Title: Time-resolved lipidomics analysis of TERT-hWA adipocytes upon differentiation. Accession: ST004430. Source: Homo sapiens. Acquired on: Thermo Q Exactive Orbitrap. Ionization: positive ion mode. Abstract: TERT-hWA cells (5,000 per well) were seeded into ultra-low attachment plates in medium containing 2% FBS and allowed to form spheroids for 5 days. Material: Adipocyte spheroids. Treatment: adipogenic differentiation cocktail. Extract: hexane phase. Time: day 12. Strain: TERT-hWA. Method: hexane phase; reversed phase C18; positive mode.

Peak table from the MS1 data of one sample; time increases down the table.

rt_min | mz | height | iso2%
21.18 | 914.8158 | 3.6e5 | -
21.18 | 284.2667 | 8.1e4 | -
21.18 | 1043.7463 | 5.7e4 | -
21.22 | 332.2792 | 8.0e4 | -
21.22 | 828.8066 | 6.2e4 | -
21.27 | 812.7613 | 1.9e5 | -
21.27 | 881.6846 | 1.1e5 | -
21.27 | 352.3060 | 1.0e5 | -
21.27 | 1015.8533 | 8.9e4 | -
21.31 | 939.7136 | 3.8e5 | 45
21.31 | 1017.7321 | 2.9e5 | -
21.31 | 1085.7190 | 2.2e5 | -
21.31 | 876.9417 | 2.1e5 | -
21.31 | 881.6662 | 1.6e5 | -
21.31 | 1153.7025 | 1.4e5 | -
21.31 | 1075.6873 | 1.2e5 | 61
21.31 | 881.8455 | 9.7e4 | -
21.31 | 583.3773 | 7.1e4 | -
21.36 | 859.7724 | 2.5e5 | -
21.36 | 992.8869 | 2.2e5 | -
21.36 | 877.6640 | 1.9e5 | -
21.36 | 966.7338 | 1.6e5 | -
21.36 | 1007.7028 | 1.3e5 | -
21.36 | 878.9215 | 1.0e5 | -
21.36 | 344.1047 | 9.9e4 | -
21.36 | 1009.6996 | 7.5e4 | -
21.36 | 626.2358 | 7.0e4 | -
21.40 | 832.7762 | 1.8e5 | -
21.40 | 980.8492 | 1.1e5 | -
21.49 | 860.8058 | 1.6e5 | -
21.49 | 497.4250 | 9.0e4 | -
21.49 | 273.1384 | 8.6e4 | -
21.49 | 1008.7055 | 8.1e4 | -
21.49 | 381.3402 | 5.7e4 | -
21.53 | 468.3902 | 3.3e5 | -
21.53 | 881.8272 | 2.7e5 | -
21.53 | 850.9432 | 1.3e5 | -
21.53 | 296.2072 | 1.0e5 | -
21.53 | 271.2270 | 9.5e4 | -
21.53 | 322.1864 | 8.1e4 | -
21.53 | 379.2515 | 5.3e4 | -
21.58 | 913.6990 | 3.3e5 | 51
21.58 | 833.7596 | 3.2e5 | -
21.58 | 991.7152 | 2.5e5 | -
21.58 | 1059.7037 | 2.3e5 | -
21.58 | 966.8690 | 2.0e5 | -
21.58 | 1049.6737 | 1.3e5 | -
21.58 | 1127.6916 | 1.2e5 | -
21.58 | 981.6879 | 9.3e4 | -
21.58 | 443.3341 | 6.4e4 | -
21.58 | 368.2640 | 5.7e4 | -
21.62 | 855.6544 | 1.5e5 | -
21.62 | 850.6290 | 1.2e5 | -
21.62 | 989.8327 | 1.1e5 | -
21.62 | 855.8262 | 1.1e5 | -
21.67 | 310.2228 | 1.4e5 | -
21.67 | 921.7889 | 8.5e4 | -
21.75 | 942.8473 | 9.3e4 | -
21.75 | 446.8879 | 6.1e4 | -
21.75 | 274.2012 | 5.6e4 | -
21.80 | 894.8480 | 3.8e5 | -
21.80 | 839.7467 | 1.4e5 | -
21.80 | 292.2849 | 1.3e5 | -
21.80 | 965.6982 | 1.1e5 | -
21.80 | 887.6842 | 1.1e5 | -
21.80 | 612.5566 | 7.6e4 | -
21.80 | 762.8199 | 5.5e4 | -
21.80 | 286.2012 | 5.1e4 | -
21.84 | 895.7721 | 3.7e5 | 23
21.84 | 702.8642 | 1.9e5 | -
21.84 | 911.7454 | 7.1e4 | -
21.89 | 368.2917 | 5.8e4 | -
21.93 | 750.7944 | 8.7e4 | -
21.93 | 358.2504 | 6.7e4 | -
21.93 | 270.9780 | 6.6e4 | -
21.93 | 842.6709 | 5.9e4 | -
21.98 | 324.2172 | 3.0e5 | -
21.98 | 843.7412 | 2.4e5 | -
21.98 | 437.3462 | 1.3e5 | -
21.98 | 372.0658 | 8.6e4 | -
21.98 | 378.9007 | 7.5e4 | -
21.98 | 594.6020 | 5.1e4 | -
22.02 | 808.7769 | 2.7e5 | -
22.02 | 813.7316 | 1.4e5 | -
22.02 | 895.7164 | 7.3e4 | -
22.02 | 351.9118 | 6.2e4 | -
22.02 | 274.1711 | 5.7e4 | -
22.02 | 355.2817 | 5.2e4 | -
22.07 | 951.7785 | 2.7e5 | -
22.07 | 870.7591 | 2.7e5 | -
22.07 | 430.2437 | 6.8e4 | -
22.07 | 384.2077 | 6.7e4 | -
22.07 | 841.7247 | 5.5e4 | -
22.11 | 556.8607 | 3.5e5 | -
22.11 | 843.6838 | 2.8e5 | -
22.11 | 870.7028 | 2.4e5 | -
22.11 | 255.0588 | 2.1e5 | -
22.11 | 961.8205 | 1.7e5 | -
22.11 | 583.8796 | 1.5e5 | -
22.11 | 760.8229 | 1.4e5 | -
22.11 | 570.4369 | 1.3e5 | -
22.11 | 885.7313 | 8.6e4 | -
22.11 | 462.1472 | 7.4e4 | -
22.11 | 450.3578 | 7.0e4 | -
22.11 | 577.5386 | 6.6e4 | -
22.11 | 271.1153 | 5.9e4 | -
22.15 | 802.6976 | 8.5e4 | -
22.15 | 416.3740 | 8.3e4 | -
22.15 | 374.0634 | 8.3e4 | -
22.15 | 646.4594 | 7.1e4 | -
22.20 | 324.2748 | 1.6e5 | -
22.20 | 558.8578 | 1.2e5 | -
22.20 | 414.1836 | 6.4e4 | -
22.20 | 465.3776 | 4.8e4 | -
22.25 | 933.8642 | 3.5e5 | -
22.25 | 634.8769 | 2.8e5 | -
22.25 | 546.8320 | 1.7e5 | -
22.25 | 770.8515 | 1.4e5 | -
22.25 | 988.9269 | 1.0e5 | -
22.25 | 905.7599 | 9.1e4 | -
22.25 | 777.8131 | 6.0e4 | -
22.29 | 692.8355 | 2.1e5 | -
22.29 | 614.8195 | 1.4e5 | -
22.29 | 982.8801 | 1.0e5 | -
22.29 | 448.3510 | 9.8e4 | -
22.29 | 641.8386 | 9.2e4 | -
22.29 | 616.8164 | 8.6e4 | -
22.29 | 694.8329 | 7.2e4 | -
22.29 | 536.8037 | 7.1e4 | -
22.29 | 516.4267 | 7.0e4 | -
22.29 | 563.8223 | 6.7e4 | -
22.29 | 288.1806 | 5.8e4 | -
22.34 | 386.3785 | 3.8e5 | -
22.34 | 696.6078 | 2.3e5 | -
22.34 | 422.8823 | 2.2e5 | -
22.34 | 459.3029 | 2.1e5 | -
22.34 | 703.7099 | 2.1e5 | -
22.34 | 490.8700 | 1.6e5 | -
22.34 | 403.2331 | 1.4e5 | -
22.34 | 257.2268 | 1.4e5 | -
22.34 | 274.8817 | 1.4e5 | -
22.34 | 658.6525 | 1.3e5 | -
22.34 | 904.7405 | 8.7e4 | -
22.34 | 904.9269 | 7.8e4 | -
22.34 | 583.3783 | 7.7e4 | -
22.34 | 768.7083 | 7.5e4 | -
22.34 | 285.2983 | 6.8e4 | -
22.34 | 818.7816 | 6.6e4 | -
22.34 | 1100.9796 | 6.1e4 | -
22.34 | 264.9287 | 6.1e4 | -
22.34 | 381.3412 | 5.9e4 | -
22.34 | 422.2901 | 5.8e4 | -
22.34 | 252.1809 | 5.1e4 | -
22.38 | 681.4843 | 1.7e5 | -
22.38 | 372.3197 | 1.7e5 | -
22.38 | 300.2900 | 1.5e5 | -
22.38 | 480.8414 | 1.3e5 | -
22.38 | 287.2735 | 1.2e5 | -
22.38 | 259.2424 | 1.2e5 | -
22.38 | 679.6275 | 1.1e5 | -
22.38 | 668.6359 | 1.1e5 | -
22.38 | 431.9177 | 9.4e4 | -
22.38 | 651.8676 | 9.0e4 | -
22.38 | 828.8118 | 8.7e4 | -
22.38 | 709.8260 | 7.4e4 | -
22.38 | 359.8590 | 6.6e4 | -
22.38 | 538.8005 | 6.1e4 | -
22.43 | 682.8069 | 1.1e5 | -
22.43 | 298.3471 | 1.0e5 | -
22.43 | 860.8079 | 9.9e4 | -
22.43 | 273.1390 | 7.3e4 | -
22.43 | 488.3957 | 6.8e4 | -
22.43 | 326.3420 | 5.2e4 | -
22.47 | 330.2195 | 2.8e5 | -
22.47 | 548.8291 | 1.2e5 | -
22.47 | 888.8401 | 1.0e5 | -
22.47 | 263.0818 | 8.9e4 | -
22.47 | 303.2897 | 6.6e4 | -
22.47 | 278.1319 | 5.7e4 | -
22.52 | 944.8644 | 1.7e5 | -
22.52 | 754.3384 | 6.6e4 | -
22.52 | 359.2053 | 5.3e4 | -
22.56 | 515.8925 | 1.6e5 | -
22.56 | 962.9111 | 1.3e5 | -
22.56 | 948.8969 | 7.8e4 | -
22.56 | 838.8396 | 6.6e4 | -
22.56 | 488.9564 | 5.5e4 | -
22.61 | 878.9077 | 8.6e4 | -
22.61 | 878.7297 | 8.5e4 | -
22.61 | 383.3315 | 8.5e4 | -
22.61 | 325.2210 | 6.0e4 | -
22.61 | 708.5128 | 5.8e4 | -
22.65 | 919.8529 | 1.5e5 | -
22.65 | 355.2817 | 5.7e4 | -
22.65 | 298.2459 | 4.9e4 | -
22.69 | 862.8239 | 1.4e5 | -
22.69 | 893.8372 | 1.2e5 | -
22.69 | 332.2798 | 8.0e4 | -
22.69 | 446.8885 | 5.6e4 | -
22.74 | 624.8481 | 2.6e5 | -
22.74 | 872.7200 | 9.6e4 | -
22.74 | 867.7792 | 8.6e4 | -
22.74 | 923.8064 | 7.5e4 | -
22.74 | 684.8040 | 7.2e4 | -
22.78 | 898.7367 | 8.7e4 | -
22.78 | 372.0665 | 7.1e4 | -
22.83 | 447.9047 | 2.1e5 | -
22.92 | 984.8970 | 2.2e5 | 43
22.92 | 979.8110 | 1.4e5 | -
22.92 | 989.8525 | 9.2e4 | -
22.92 | 499.9056 | 5.5e4 | -
22.96 | 841.7633 | 1.1e5 | -
22.96 | 866.8182 | 1.0e5 | -
22.96 | 358.2509 | 6.0e4 | -
22.96 | 362.7596 | 5.8e4 | -
22.96 | 291.1938 | 5.4e4 | -
23.01 | 836.8083 | 1.9e5 | -
23.01 | 896.8011 | 5.5e4 | -
23.01 | 311.2209 | 4.8e4 | -
23.01 | 303.2897 | 4.6e4 | -
23.05 | 777.8138 | 5.3e4 | -
23.05 | 326.3422 | 5.3e4 | -
23.05 | 394.3015 | 5.2e4 | -
23.10 | 272.2225 | 4.3e4 | -
23.15 | 953.7947 | 2.1e5 | -
23.15 | 371.8852 | 5.3e4 | -
23.28 | 666.6884 | 5.0e4 | -
23.28 | 631.8101 | 4.9e4 | -
23.28 | 274.1651 | 4.8e4 | -
23.28 | 291.8718 | 4.7e4 | -
23.28 | 336.5683 | 4.6e4 | -
23.33 | 429.2409 | 2.6e5 | -
23.33 | 576.5360 | 1.8e5 | -
23.33 | 332.3317 | 5.2e4 | -
23.38 | 916.8712 | 1.0e5 | -
23.38 | 972.8964 | 6.2e4 | -
23.47 | 429.3196 | 6.5e4 | -
23.47 | 368.2923 | 5.8e4 | -
23.47 | 328.2486 | 5.3e4 | -
23.51 | 351.0997 | 1.2e5 | -
23.51 | 927.7788 | 8.4e4 | -
23.51 | 577.5395 | 7.8e4 | -
23.51 | 305.1724 | 5.8e4 | -
23.51 | 276.2174 | 5.5e4 | -
23.51 | 604.7909 | 5.2e4 | -
23.56 | 946.8813 | 8.4e4 | -
23.56 | 295.1519 | 4.5e4 | -
23.61 | 455.3142 | 4.6e4 | -
23.65 | 585.3765 | 4.4e4 | -
23.70 | 278.1318 | 5.8e4 | -
23.70 | 310.9133 | 4.4e4 | -
23.74 | 1012.9285 | 5.4e4 | -
23.74 | 321.2406 | 4.8e4 | -
23.79 | 991.8678 | 3.0e5 | 19
23.79 | 464.3742 | 2.0e5 | -
23.79 | 1007.8419 | 7.0e4 | -
23.79 | 368.4256 | 5.4e4 | -
23.79 | 298.2460 | 4.9e4 | -
23.88 | 880.8336 | 3.7e5 | 23
23.88 | 885.7901 | 1.6e5 | -
23.88 | 336.5682 | 5.6e4 | -
23.88 | 352.2341 | 5.0e4 | -
23.88 | 751.5632 | 4.4e4 | -
23.92 | 719.8549 | 5.6e4 | -
23.92 | 384.3475 | 5.1e4 | -
23.92 | 258.1705 | 4.9e4 | -
23.92 | 989.9255 | 4.7e4 | -
23.97 | 981.8255 | 1.5e5 | -
23.97 | 326.3421 | 5.1e4 | -
23.97 | 553.1985 | 4.8e4 | -
23.97 | 321.2058 | 4.8e4 | -
24.01 | 330.1702 | 4.7e4 | -
24.06 | 777.8134 | 5.5e4 | -
24.06 | 284.2223 | 4.6e4 | -
24.11 | 330.2642 | 5.2e4 | -
24.11 | 385.2924 | 5.1e4 | -
24.11 | 349.2369 | 4.9e4 | -
24.11 | 317.1943 | 4.6e4 | -
24.15 | 446.8885 | 5.6e4 | -
24.15 | 896.7997 | 5.4e4 | -
24.15 | 274.1647 | 4.9e4 | -
24.20 | 606.7880 | 6.0e4 | -
24.20 | 402.3583 | 4.4e4 | -
24.33 | 573.8508 | 1.1e5 | -
24.33 | 468.8156 | 8.1e4 | -
24.33 | 311.2209 | 5.5e4 | -
24.33 | 702.5371 | 4.5e4 | -
24.38 | 939.8364 | 3.1e5 | 21
24.38 | 422.3268 | 1.1e5 | -
24.38 | 699.7974 | 4.8e4 | -
24.38 | 519.3607 | 4.8e4 | -
24.38 | 567.5744 | 4.5e4 | -
24.38 | 672.7782 | 4.4e4 | -
24.38 | 257.2115 | 4.4e4 | -
24.38 | 389.2543 | 4.3e4 | -
24.42 | 570.4374 | 1.5e5 | -
24.42 | 283.1157 | 4.8e4 | -
24.42 | 308.2073 | 4.6e4 | -
24.42 | 464.2929 | 4.6e4 | -
24.42 | 338.3422 | 4.2e4 | -
24.47 | 481.2849 | 7.3e4 | -
24.47 | 604.7907 | 6.3e4 | -
24.47 | 520.4375 | 5.2e4 | -
24.47 | 328.2485 | 5.1e4 | -
24.47 | 406.7860 | 4.5e4 | -
24.47 | 309.1680 | 4.5e4 | -
24.47 | 507.8599 | 3.9e4 | -
24.51 | 736.5443 | 4.8e4 | -
24.56 | 310.9133 | 4.4e4 | -
24.60 | 1014.9434 | 1.2e5 | -
24.60 | 777.8136 | 5.4e4 | -
24.60 | 268.1993 | 5.0e4 | -
24.60 | 319.2845 | 5.0e4 | -
24.65 | 325.2210 | 4.6e4 | -
24.69 | 317.1153 | 1.4e5 | -
24.69 | 385.2355 | 5.4e4 | -
24.69 | 304.1758 | 4.8e4 | -
24.74 | 908.8654 | 1.1e5 | -
24.74 | 604.7905 | 5.6e4 | -
24.74 | 631.8098 | 4.9e4 | -
24.74 | 258.1704 | 4.7e4 | -
24.78 | 271.0332 | 7.2e4 | -
24.78 | 271.1896 | 4.9e4 | -
24.78 | 297.1314 | 4.8e4 | -
24.82 | 988.9281 | 2.7e5 | -
24.82 | 993.8834 | 1.4e5 | -
24.82 | 434.7808 | 4.8e4 | -
24.82 | 913.8246 | 4.5e4 | -
24.87 | 269.0746 | 6.9e4 | -
24.87 | 352.9830 | 5.8e4 | -
24.92 | 321.2057 | 4.9e4 | -
24.92 | 336.2021 | 4.5e4 | -
24.92 | 310.9131 | 4.3e4 | -
24.96 | 283.1755 | 4.8e4 | -
24.96 | 311.1845 | 4.7e4 | -
24.96 | 332.3314 | 4.1e4 | -
25.01 | 990.9359 | 7.1e4 | -
25.01 | 281.1364 | 5.3e4 | -
25.01 | 413.3240 | 5.1e4 | -
25.05 | 680.8669 | 5.0e4 | -
25.05 | 359.2053 | 4.6e4 | -
25.05 | 304.3002 | 4.5e4 | -
25.09 | 298.2460 | 5.9e4 | -
25.09 | 263.9355 | 5.6e4 | -
25.09 | 406.7860 | 5.0e4 | -
25.14 | 736.5439 | 4.5e4 | -
25.14 | 701.2570 | 4.1e4 | -
25.18 | 277.1782 | 5.2e4 | -
25.18 | 327.1785 | 4.7e4 | -
25.18 | 300.2536 | 4.3e4 | -
25.23 | 967.8679 | 1.8e5 | -
25.23 | 325.2211 | 5.3e4 | -
25.23 | 464.2929 | 5.1e4 | -
25.23 | 295.1156 | 4.5e4 | -
25.23 | 365.3461 | 4.2e4 | -
25.27 | 462.1472 | 7.9e4 | -
25.27 | 394.3015 | 6.1e4 | -
25.27 | 368.2648 | 5.2e4 | -
25.27 | 432.2814 | 4.4e4 | -
25.27 | 585.4502 | 3.9e4 | -
25.32 | 583.3784 | 5.4e4 | -
25.32 | 601.4722 | 4.5e4 | -
25.32 | 379.2530 | 4.4e4 | -
25.32 | 322.2228 | 4.3e4 | -
25.36 | 260.1496 | 5.5e4 | -
25.36 | 371.8850 | 5.1e4 | -
25.36 | 369.2978 | 4.5e4 | -
25.40 | 773.2753 | 4.8e4 | -
25.45 | 750.5594 | 1.1e5 | -
25.49 | 936.8964 | 1.1e5 | -
25.49 | 606.7877 | 4.7e4 | -
25.49 | 463.1316 | 4.6e4 | -
25.54 | 362.7595 | 6.2e4 | -
25.54 | 271.1900 | 5.5e4 | -
25.54 | 455.3139 | 5.3e4 | -
25.54 | 272.2224 | 5.3e4 | -
25.58 | 323.1469 | 5.1e4 | -
25.58 | 500.2439 | 5.0e4 | -
25.58 | 854.7297 | 4.7e4 | -
25.58 | 409.9182 | 4.2e4 | -
25.62 | 420.9687 | 6.6e4 | -
25.62 | 317.1942 | 4.4e4 | -
25.67 | 311.1844 | 4.6e4 | -
25.67 | 341.3056 | 4.4e4 | -
25.71 | 309.1677 | 4.9e4 | -
25.76 | 504.8489 | 5.9e4 | -
25.76 | 330.1701 | 4.9e4 | -
25.76 | 264.9287 | 4.7e4 | -
25.76 | 363.3110 | 4.6e4 | -
25.76 | 328.2484 | 4.2e4 | -
25.76 | 330.2641 | 4.1e4 | -
25.76 | 680.8669 | 4.0e4 | -
25.80 | 612.8795 | 7.4e4 | -
25.80 | 293.2097 | 7.2e4 | -
25.80 | 356.3891 | 4.4e4 | -
25.85 | 338.3419 | 4.9e4 | -
25.85 | 567.5744 | 4.6e4 | -
25.85 | 399.3473 | 4.1e4 | -
25.89 | 493.4452 | 5.1e4 | -
25.89 | 499.9055 | 4.8e4 | -
